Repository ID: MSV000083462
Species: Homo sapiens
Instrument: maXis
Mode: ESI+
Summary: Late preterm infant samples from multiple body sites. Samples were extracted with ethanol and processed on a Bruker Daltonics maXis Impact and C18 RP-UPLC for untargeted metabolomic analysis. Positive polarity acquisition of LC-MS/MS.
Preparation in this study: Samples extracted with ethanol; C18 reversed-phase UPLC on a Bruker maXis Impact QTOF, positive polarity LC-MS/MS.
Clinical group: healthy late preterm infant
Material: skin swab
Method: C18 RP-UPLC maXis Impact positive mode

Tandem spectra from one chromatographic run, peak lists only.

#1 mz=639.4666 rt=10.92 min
mass | rel. int.
117.092 | 48.8
351.229 | 44.9
380.249 | 77.1
389.255 | 76.1
409.270 | 100.0
438.290 | 93.3
438.792 | 40.3
447.295 | 75.8
467.313 | 78.4
467.816 | 46.3
496.333 | 62.1
505.339 | 63.5
525.354 | 49.3
563.381 | 40.4

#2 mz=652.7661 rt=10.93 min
mass | rel. int.
232.117 | 8.7
249.064 | 7.4
337.106 | 21.2
505.341 | 7.3
539.277 | 7.1
563.387 | 7.4
621.422 | 9.0
648.447 | 7.7
648.781 | 19.0
649.115 | 100.0
649.447 | 82.4
649.781 | 37.6
650.123 | 11.8
652.768 | 8.6

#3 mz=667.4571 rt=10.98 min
mass | rel. int.
233.116 | 4.8
247.050 | 3.3
290.158 | 5.2
380.250 | 4.4
437.280 | 5.5
445.279 | 7.8
447.293 | 6.2
467.317 | 4.1
496.339 | 4.0
503.316 | 3.3
505.329 | 4.7
539.275 | 3.8
554.365 | 5.2
667.456 | 100.0

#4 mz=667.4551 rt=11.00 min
mass | rel. int.
117.092 | 3.8
371.240 | 3.2
389.256 | 4.8
409.271 | 7.1
438.288 | 5.4
445.283 | 3.1
447.299 | 3.0
467.813 | 3.6
496.334 | 3.1
503.322 | 2.9
505.348 | 4.7
563.385 | 4.3
621.417 | 4.2
667.457 | 100.0

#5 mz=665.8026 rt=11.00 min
mass | rel. int.
115.075 | 51.2
249.066 | 55.8
380.255 | 57.4
389.254 | 57.9
409.269 | 47.9
438.280 | 62.0
447.301 | 100.0
467.308 | 50.0
496.329 | 48.3
496.845 | 56.6
505.341 | 84.7
525.346 | 47.9
554.367 | 45.9
621.428 | 52.9

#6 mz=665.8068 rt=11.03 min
mass | rel. int.
117.092 | 60.8
186.126 | 66.7
232.116 | 59.4
389.253 | 95.2
438.292 | 87.1
445.280 | 54.1
447.297 | 100.0
467.307 | 91.0
496.333 | 96.6
503.327 | 73.8
525.355 | 50.4
554.372 | 57.2
583.411 | 62.5
621.421 | 76.9

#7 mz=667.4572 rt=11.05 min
mass | rel. int.
117.092 | 2.0
313.202 | 2.1
380.249 | 3.7
389.251 | 3.1
409.266 | 2.9
438.292 | 3.7
447.299 | 4.5
467.312 | 2.4
467.816 | 2.2
496.330 | 1.7
505.340 | 2.1
563.382 | 3.4
621.422 | 3.0
667.457 | 100.0

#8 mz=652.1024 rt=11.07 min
mass | rel. int.
108.086 | 8.8
115.077 | 4.8
117.091 | 6.4
137.106 | 5.5
175.135 | 5.0
337.109 | 17.0
447.298 | 6.3
505.342 | 4.8
648.110 | 5.8
648.445 | 86.0
648.780 | 100.0
649.115 | 56.5
649.451 | 15.2
649.784 | 6.1

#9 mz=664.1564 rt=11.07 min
mass | rel. int.
117.091 | 41.8
313.201 | 39.3
351.226 | 45.1
380.248 | 48.0
389.257 | 63.1
409.272 | 100.0
409.775 | 43.0
438.291 | 67.4
447.298 | 94.5
467.310 | 83.0
496.835 | 41.3
505.338 | 89.2
563.380 | 55.3
621.422 | 49.2

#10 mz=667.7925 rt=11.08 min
mass | rel. int.
117.093 | 1.5
380.251 | 2.5
389.257 | 1.9
409.270 | 3.7
438.294 | 2.9
447.294 | 3.6
467.312 | 4.2
496.331 | 1.9
505.339 | 2.9
525.359 | 1.6
554.381 | 1.7
563.377 | 2.7
621.419 | 3.0
667.792 | 100.0

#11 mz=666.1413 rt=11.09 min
mass | rel. int.
371.245 | 46.4
380.248 | 62.5
389.255 | 65.7
409.269 | 95.5
438.291 | 100.0
438.790 | 53.2
447.298 | 88.9
467.311 | 85.3
467.817 | 57.2
496.333 | 65.3
505.336 | 59.9
554.377 | 47.6
563.381 | 66.5
621.418 | 72.9

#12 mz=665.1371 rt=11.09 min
mass | rel. int.
117.090 | 57.3
175.134 | 38.4
313.200 | 36.4
351.227 | 31.4
380.247 | 44.8
389.255 | 66.6
409.270 | 63.7
438.291 | 81.5
447.296 | 100.0
467.312 | 76.1
496.334 | 37.2
505.339 | 61.9
563.377 | 65.3
621.422 | 71.3

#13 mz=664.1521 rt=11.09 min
mass | rel. int.
380.251 | 63.1
389.253 | 65.7
409.270 | 100.0
409.770 | 49.2
438.291 | 90.1
438.795 | 48.5
447.295 | 95.5
467.312 | 84.2
467.813 | 49.4
496.332 | 50.2
496.833 | 43.6
505.338 | 67.1
563.378 | 63.6
621.422 | 69.9

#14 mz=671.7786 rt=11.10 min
mass | rel. int.
174.074 | 2.5
563.380 | 3.2
667.793 | 14.8
668.126 | 100.0
668.460 | 84.7
668.793 | 38.3
669.124 | 12.0
669.430 | 2.9

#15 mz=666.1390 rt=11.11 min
mass | rel. int.
175.134 | 37.3
380.246 | 42.5
389.255 | 84.5
409.270 | 69.5
409.772 | 34.4
438.292 | 95.2
447.300 | 100.0
467.312 | 78.3
467.815 | 62.0
496.335 | 59.4
505.339 | 83.0
525.355 | 41.8
563.380 | 81.7
621.423 | 80.1

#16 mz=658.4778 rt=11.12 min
mass | rel. int.
117.091 | 48.9
313.201 | 41.9
351.229 | 55.2
371.243 | 45.5
380.251 | 80.7
389.254 | 68.4
409.271 | 100.0
409.771 | 43.1
438.291 | 90.4
438.793 | 41.4
447.297 | 65.7
467.312 | 85.4
496.334 | 76.0
505.340 | 60.1

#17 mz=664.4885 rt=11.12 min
mass | rel. int.
117.092 | 51.3
380.249 | 66.0
389.254 | 62.8
409.271 | 84.4
438.290 | 76.3
438.792 | 36.1
447.296 | 100.0
467.313 | 94.6
467.814 | 42.4
496.331 | 64.3
505.341 | 71.6
525.354 | 50.7
563.381 | 73.3
621.427 | 67.2

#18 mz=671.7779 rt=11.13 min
mass | rel. int.
232.118 | 2.3
667.462 | 3.0
667.792 | 12.2
668.127 | 100.0
668.460 | 79.3
668.795 | 38.3
669.130 | 12.6
669.464 | 5.1

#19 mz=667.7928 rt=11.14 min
mass | rel. int.
380.249 | 2.9
389.255 | 2.7
409.268 | 3.5
438.290 | 3.4
438.791 | 1.8
447.296 | 3.7
467.312 | 2.6
467.814 | 1.8
496.334 | 2.3
505.339 | 2.8
525.354 | 1.7
563.383 | 2.5
621.423 | 2.9
667.792 | 100.0

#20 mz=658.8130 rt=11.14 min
mass | rel. int.
117.092 | 56.1
380.249 | 79.9
389.255 | 82.4
409.270 | 100.0
438.293 | 91.1
438.794 | 46.8
447.296 | 79.1
467.312 | 87.2
467.814 | 45.8
496.333 | 70.8
505.336 | 60.2
525.352 | 49.6
563.379 | 41.3
621.423 | 39.1

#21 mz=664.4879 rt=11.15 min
mass | rel. int.
117.093 | 38.8
380.249 | 64.6
389.256 | 84.4
409.269 | 78.8
438.290 | 87.3
438.792 | 45.7
447.297 | 100.0
467.312 | 63.2
496.333 | 68.9
496.832 | 38.5
505.339 | 70.8
525.354 | 42.2
563.381 | 70.9
621.424 | 65.6

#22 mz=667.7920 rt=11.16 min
mass | rel. int.
380.250 | 2.2
389.253 | 3.0
409.271 | 3.3
409.771 | 1.7
438.291 | 3.5
447.295 | 3.7
467.314 | 3.5
467.814 | 2.0
496.333 | 2.5
505.339 | 2.8
525.355 | 2.1
563.380 | 2.6
621.423 | 3.0
667.792 | 100.0

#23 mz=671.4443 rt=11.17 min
mass | rel. int.
667.456 | 8.0
667.793 | 91.3
668.127 | 100.0
668.461 | 68.9
668.795 | 23.5
669.130 | 7.5
669.463 | 2.1

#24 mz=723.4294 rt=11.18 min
mass | rel. int.
667.123 | 5.3
667.458 | 93.6
667.793 | 100.0
668.126 | 75.3
668.459 | 31.0
668.798 | 10.1

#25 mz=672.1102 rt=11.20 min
mass | rel. int.
174.075 | 4.1
209.035 | 3.4
365.146 | 3.9
505.341 | 3.4
563.372 | 4.7
621.426 | 6.0
667.793 | 5.0
668.125 | 13.7
668.461 | 100.0
668.795 | 66.1
669.129 | 30.1
669.431 | 5.1
669.467 | 5.1
672.115 | 6.6

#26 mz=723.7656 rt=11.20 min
mass | rel. int.
667.456 | 78.2
667.592 | 3.6
667.791 | 100.0
667.960 | 2.9
668.125 | 69.8
668.463 | 25.0
668.795 | 10.5
669.132 | 3.1

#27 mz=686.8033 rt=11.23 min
mass | rel. int.
115.075 | 8.2
186.129 | 5.0
204.092 | 5.6
233.181 | 5.0
409.267 | 7.0
438.294 | 9.2
447.300 | 8.7
467.311 | 5.2
563.384 | 5.2
667.458 | 5.6
667.797 | 7.6
668.120 | 5.2
679.458 | 8.5
686.804 | 100.0

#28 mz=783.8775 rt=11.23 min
mass | rel. int.
380.254 | 4.1
409.272 | 10.3
438.291 | 10.2
438.797 | 8.1
467.313 | 8.0
467.823 | 4.8
496.334 | 5.3
525.348 | 6.1
525.856 | 4.8
554.887 | 4.7
583.901 | 6.8
621.425 | 6.9
737.503 | 6.4
783.877 | 100.0

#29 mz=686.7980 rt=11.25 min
mass | rel. int.
186.128 | 5.1
290.161 | 3.9
311.185 | 3.6
351.229 | 4.8
380.247 | 3.5
409.274 | 3.9
437.281 | 3.9
438.290 | 3.7
467.307 | 4.8
621.415 | 3.7
667.459 | 3.7
667.777 | 4.3
679.464 | 7.2
686.803 | 100.0

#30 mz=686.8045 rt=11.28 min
mass | rel. int.
115.075 | 2.2
380.249 | 3.2
409.270 | 3.7
438.286 | 3.7
438.786 | 2.7
447.291 | 4.8
467.315 | 5.9
503.323 | 2.1
505.342 | 3.4
554.372 | 3.5
563.378 | 5.3
621.419 | 3.4
679.455 | 3.5
686.802 | 100.0
